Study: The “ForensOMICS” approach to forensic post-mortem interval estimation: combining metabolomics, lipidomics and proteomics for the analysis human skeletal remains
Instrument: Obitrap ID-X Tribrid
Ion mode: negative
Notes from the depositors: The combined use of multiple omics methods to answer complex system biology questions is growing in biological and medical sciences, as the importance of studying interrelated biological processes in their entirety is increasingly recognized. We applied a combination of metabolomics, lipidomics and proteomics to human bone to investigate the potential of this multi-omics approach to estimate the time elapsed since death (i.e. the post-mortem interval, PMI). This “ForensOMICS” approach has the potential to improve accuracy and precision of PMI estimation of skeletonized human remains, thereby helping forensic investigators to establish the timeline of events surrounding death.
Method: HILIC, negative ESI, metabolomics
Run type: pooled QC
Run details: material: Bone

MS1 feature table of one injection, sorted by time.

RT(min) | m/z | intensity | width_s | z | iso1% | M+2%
3.03 | 672.146 | 8.8e4 | 4 | 1 | 55 | -
3.03 | 700.466 | 8.4e4 | 14 | - | - | -
3.03 | 467.336 | 7.4e4 | 6 | - | - | -
3.03 | 606.321 | 7.3e4 | 11 | 1 | 40 | -
3.03 | 726.481 | 7.2e4 | 11 | - | - | -
3.03 | 423.346 | 7.2e4 | 5 | - | - | -
3.03 | 983.561 | 7.2e4 | 5 | 1 | 65 | -
3.03 | 753.546 | 6.6e4 | 8 | - | - | -
3.03 | 575.407 | 6.5e4 | 3 | - | - | -
3.03 | 635.483 | 6.1e4 | 12 | - | - | -
3.03 | 877.664 | 5.8e4 | 6 | - | - | -
3.03 | 774.486 | 5.4e4 | 10 | - | - | -
3.03 | 753.622 | 4.9e4 | 7 | - | - | -
3.03 | 742.474 | 4.7e4 | 10 | - | - | -
3.03 | 583.213 | 4.6e4 | 16 | - | - | -
3.03 | 446.327 | 4.5e4 | 8 | - | - | -
3.04 | 579.460 | 1.4e5 | 13 | - | - | -
3.04 | 571.434 | 8.0e4 | 13 | 1 | 54 | -
3.04 | 611.523 | 6.8e4 | 8 | - | - | -
3.04 | 602.390 | 6.3e4 | 3 | - | - | -
3.04 | 789.421 | 5.6e4 | 5 | - | - | -
3.04 | 787.422 | 4.9e4 | 3 | - | - | -
3.04 | 642.198 | 4.5e4 | 4 | - | - | -
3.05 | 370.273 | 6.7e4 | 5 | - | - | -
3.06 | 592.490 | 1.1e5 | 17 | - | - | -
3.06 | 365.245 | 1.1e5 | 6 | - | - | -
3.06 | 375.273 | 9.6e4 | 7 | - | - | -
3.06 | 485.316 | 6.8e4 | 4 | - | - | -
3.06 | 835.613 | 6.1e4 | 9 | - | - | -
3.06 | 724.462 | 5.4e4 | 10 | - | - | -
3.07 | 667.530 | 1.0e5 | 3 | - | - | -
3.07 | 550.454 | 5.7e4 | 14 | - | - | -
3.07 | 811.545 | 4.7e4 | 2 | - | - | -
3.09 | 532.300 | 4.8e4 | 5 | - | - | -
3.11 | 505.424 | 1.3e5 | 8 | 1 | 38 | -
3.11 | 527.393 | 1.3e5 | 9 | 1 | 45 | -
3.11 | 416.282 | 1.2e5 | 21 | - | - | -
3.11 | 791.564 | 9.8e4 | 10 | - | - | -
3.11 | 997.573 | 6.1e4 | 7 | - | - | -
3.11 | 369.083 | 5.6e4 | 14 | - | - | -
3.11 | 510.389 | 5.5e4 | 8 | - | - | -
3.12 | 674.493 | 8.3e4 | 7 | - | - | -
3.12 | 419.351 | 6.9e4 | 6 | - | - | -
3.12 | 401.289 | 6.8e4 | 11 | - | - | -
3.12 | 495.366 | 6.6e4 | 9 | - | - | -
3.12 | 473.332 | 5.9e4 | 6 | - | - | -
3.12 | 795.422 | 5.3e4 | 11 | 1 | 47 | -
3.14 | 453.393 | 1.4e5 | 6 | - | - | -
3.14 | 369.172 | 9.9e4 | 6 | 1 | 32 | -
3.14 | 521.419 | 7.9e4 | 25 | - | - | -
3.14 | 635.408 | 7.6e4 | 5 | 1 | 51 | -
3.15 | 977.595 | 5.8e4 | 6 | 1 | 78 | -
3.15 | 437.268 | 4.9e4 | 5 | 1 | 30 | -
3.15 | 442.892 | 4.4e4 | 23 | - | - | -
3.16 | 882.171 | 2.2e5 | 5 | 1 | 85 | 41
3.16 | 805.173 | 2.0e5 | 5 | 1 | 72 | 63
3.16 | 881.170 | 2.0e5 | 6 | - | - | -
3.16 | 549.450 | 1.1e5 | 18 | - | - | -
3.16 | 655.419 | 8.1e4 | 4 | 1 | 53 | -
3.16 | 967.566 | 7.8e4 | 4 | 1 | 67 | 54
3.17 | 994.584 | 6.7e4 | 6 | 1 | 44 | -
3.17 | 898.161 | 6.0e4 | 5 | 1 | 84 | 82
3.17 | 465.339 | 5.5e4 | 10 | - | - | -
3.19 | 369.299 | 1.3e5 | 6 | 1 | 26 | -
3.19 | 493.334 | 9.6e4 | 5 | 1 | 38 | -
3.19 | 507.440 | 6.3e4 | 8 | 1 | 44 | -
3.20 | 370.273 | 1.8e5 | 6 | 1 | 29 | -
3.20 | 531.407 | 6.3e4 | 6 | - | - | -
3.20 | 466.328 | 5.3e4 | 6 | - | - | -
3.21 | 671.450 | 1.2e5 | 6 | 1 | 41 | 40
3.22 | 459.346 | 8.7e4 | 9 | 1 | 32 | -
3.22 | 385.294 | 5.4e4 | 4 | - | - | -
3.23 | 485.315 | 1.8e5 | 6 | 1 | 40 | -
3.23 | 537.320 | 1.3e5 | 8 | - | - | -
3.23 | 622.503 | 5.9e4 | 6 | 1 | 34 | -
3.23 | 998.557 | 5.4e4 | 6 | - | - | -
3.24 | 789.549 | 4.9e4 | 17 | - | - | -
3.24 | 684.338 | 4.6e4 | 10 | - | - | -
3.25 | 705.453 | 6.1e4 | 10 | - | - | -
3.25 | 1024.576 | 5.2e4 | 9 | 1 | 88 | -
3.25 | 560.347 | 5.0e4 | 18 | - | - | -
3.25 | 451.341 | 4.8e4 | 7 | - | - | -
3.25 | 530.368 | 8.9e4 | 21 | - | - | -
3.25 | 997.554 | 7.9e4 | 6 | - | - | -
3.25 | 473.316 | 7.8e4 | 5 | 1 | 34 | -
3.25 | 873.606 | 5.6e4 | 12 | - | - | -
3.25 | 772.374 | 5.3e4 | 15 | 1 | 79 | -
3.25 | 1011.589 | 4.7e4 | 7 | - | - | -
3.26 | 697.465 | 1.2e5 | 6 | 1 | 48 | -
3.26 | 1146.599 | 6.1e4 | 6 | - | - | -
3.26 | 775.482 | 4.8e4 | 7 | 1 | 35 | -
3.26 | 538.322 | 4.5e4 | 10 | - | - | -
3.27 | 442.352 | 4.4e4 | 6 | - | - | -
3.27 | 1023.584 | 4.3e4 | 10 | - | - | -
3.28 | 707.495 | 1.9e5 | 7 | 1 | 44 | -
3.28 | 559.344 | 1.5e5 | 18 | - | - | -
3.28 | 445.258 | 1.0e5 | 18 | 1 | 32 | -
3.28 | 521.325 | 9.1e4 | 6 | 1 | 36 | -
3.28 | 412.121 | 7.0e4 | 13 | - | - | -
3.28 | 726.384 | 6.6e4 | 12 | - | - | -
3.28 | 396.289 | 6.5e4 | 7 | 1 | 29 | -
3.28 | 511.331 | 6.5e4 | 7 | 1 | 41 | 61
3.29 | 1145.595 | 8.6e4 | 6 | - | - | -
3.29 | 423.346 | 6.2e4 | 7 | 1 | 39 | -
3.29 | 523.362 | 5.6e4 | 7 | - | - | -
3.31 | 396.216 | 4.5e4 | 4 | - | - | -
3.32 | 734.504 | 7.4e4 | 6 | - | - | -
3.32 | 467.304 | 5.6e4 | 6 | - | - | -
3.32 | 719.422 | 4.5e4 | 6 | - | - | -
3.33 | 809.470 | 1.3e5 | 6 | 1 | 66 | 21
3.33 | 763.481 | 1.1e5 | 6 | 1 | 56 | -
3.33 | 865.424 | 7.5e4 | 10 | - | - | -
3.33 | 754.461 | 5.9e4 | 6 | 1 | 53 | -
3.34 | 797.438 | 1.2e5 | 16 | 1 | 48 | -
3.34 | 677.432 | 1.1e5 | 6 | - | - | -
3.34 | 467.409 | 7.4e4 | 9 | 1 | 31 | -
3.34 | 1188.962 | 4.4e4 | 8 | - | - | -
3.35 | 483.300 | 1.3e5 | 7 | 1 | 40 | -
3.35 | 893.617 | 4.6e4 | 2 | - | - | -
3.36 | 707.468 | 1.4e5 | 5 | 1 | 41 | -
3.36 | 849.198 | 7.2e4 | 6 | - | - | -
3.36 | 713.425 | 6.4e4 | 10 | 1 | 45 | -
3.36 | 354.279 | 5.3e4 | 6 | - | - | -
3.37 | 753.459 | 9.3e4 | 6 | - | - | -
3.37 | 651.435 | 6.5e4 | 9 | - | - | -
3.37 | 760.520 | 5.6e4 | 5 | - | - | -
3.37 | 808.597 | 5.0e4 | 19 | - | - | -
3.38 | 557.455 | 1.8e5 | 17 | - | - | -
3.38 | 639.354 | 1.3e5 | 3 | 1 | 51 | -
3.38 | 593.365 | 1.1e5 | 3 | 1 | 47 | -
3.38 | 835.486 | 8.4e4 | 3 | - | - | -
3.38 | 801.479 | 7.2e4 | 5 | 1 | 58 | -
3.38 | 789.497 | 6.6e4 | 3 | 1 | 50 | -
3.38 | 827.495 | 5.9e4 | 5 | 1 | 72 | -
3.39 | 738.499 | 1.4e5 | 4 | 1 | 47 | -
3.39 | 564.388 | 1.2e5 | 3 | 1 | 32 | -
3.39 | 753.543 | 7.1e4 | 10 | 1 | 63 | 34
3.39 | 850.199 | 6.0e4 | 5 | - | - | -
3.39 | 1187.959 | 5.2e4 | 13 | - | - | -
3.39 | 710.486 | 4.7e4 | 5 | - | - | -
3.40 | 795.594 | 1.1e5 | 17 | 1 | 62 | -
3.40 | 439.352 | 1.0e5 | 6 | 1 | 36 | -
3.40 | 648.518 | 9.4e4 | 9 | 1 | 49 | -
3.40 | 717.468 | 8.2e4 | 10 | - | - | -
3.40 | 691.446 | 7.3e4 | 8 | - | - | -
3.40 | 726.479 | 7.1e4 | 5 | - | - | -
3.40 | 719.478 | 6.7e4 | 8 | - | - | -
3.40 | 742.473 | 5.3e4 | 3 | - | - | -
3.40 | 469.127 | 5.0e4 | 15 | - | - | -
3.40 | 1038.607 | 4.4e4 | 3 | - | - | -
3.41 | 641.105 | 2.1e5 | 5 | 1 | 60 | 51
3.41 | 419.351 | 1.4e5 | 6 | 1 | 33 | -
3.41 | 380.270 | 1.1e5 | 9 | - | - | -
3.41 | 778.526 | 1.0e5 | 10 | 1 | 52 | -
3.41 | 620.454 | 9.3e4 | 12 | - | - | -
3.41 | 409.367 | 9.1e4 | 5 | - | - | -
3.41 | 411.268 | 9.0e4 | 10 | - | - | -
3.41 | 675.458 | 8.9e4 | 9 | - | - | -
3.41 | 654.457 | 8.0e4 | 4 | - | - | -
3.41 | 746.503 | 7.8e4 | 3 | - | - | -
3.41 | 960.776 | 7.8e4 | 3 | - | - | -
3.41 | 765.547 | 6.5e4 | 12 | - | - | -
3.41 | 559.305 | 6.0e4 | 11 | - | - | -
3.41 | 524.438 | 5.9e4 | 15 | - | - | -
3.41 | 997.552 | 5.6e4 | 2 | - | - | -
3.41 | 720.486 | 5.6e4 | 4 | - | - | -
3.41 | 649.370 | 5.5e4 | 19 | - | - | -
3.41 | 877.664 | 5.2e4 | 10 | - | - | -
3.41 | 644.381 | 5.0e4 | 6 | - | - | -
3.41 | 635.448 | 5.0e4 | 18 | - | - | -
3.41 | 593.532 | 4.9e4 | 9 | - | - | -
3.41 | 839.578 | 4.4e4 | 6 | - | - | -
3.41 | 1021.714 | 4.3e4 | 10 | - | - | -
3.42 | 925.750 | 8.9e4 | 14 | 1 | 62 | -
3.42 | 558.458 | 7.5e4 | 17 | - | - | -
3.42 | 509.315 | 7.3e4 | 5 | 1 | 41 | -
3.42 | 663.470 | 6.5e4 | 12 | - | - | -
3.42 | 636.483 | 6.1e4 | 6 | - | - | -
3.42 | 650.456 | 5.9e4 | 5 | - | - | -
3.42 | 441.279 | 5.2e4 | 8 | - | - | -
3.42 | 583.213 | 5.1e4 | 17 | - | - | -
3.42 | 586.445 | 4.8e4 | 6 | - | - | -
3.42 | 519.321 | 4.8e4 | 6 | - | - | -
3.42 | 987.616 | 4.4e4 | 4 | 1 | 67 | -
3.43 | 619.491 | 1.9e5 | 8 | - | - | -
3.43 | 725.479 | 9.0e4 | 6 | - | - | -
3.43 | 495.415 | 8.5e4 | 7 | - | - | -
3.43 | 675.502 | 7.0e4 | 5 | - | - | -
3.43 | 415.232 | 6.2e4 | 5 | - | - | -
3.43 | 594.852 | 5.9e4 | 7 | - | - | -
3.43 | 474.156 | 5.1e4 | 9 | - | - | -
3.43 | 493.320 | 4.8e4 | 6 | - | - | -
3.44 | 1007.582 | 2.4e5 | 6 | 1 | 73 | 31
3.44 | 723.466 | 2.2e5 | 5 | 1 | 48 | -
3.44 | 403.286 | 2.1e5 | 9 | 1 | 24 | -
3.44 | 569.334 | 2.0e5 | 9 | - | - | -
3.44 | 579.461 | 1.8e5 | 7 | 1 | 36 | -
3.44 | 547.434 | 1.5e5 | 9 | 1 | 39 | -
3.44 | 592.295 | 1.5e5 | 7 | - | - | -
3.44 | 729.622 | 1.4e5 | 4 | 1 | 72 | 58
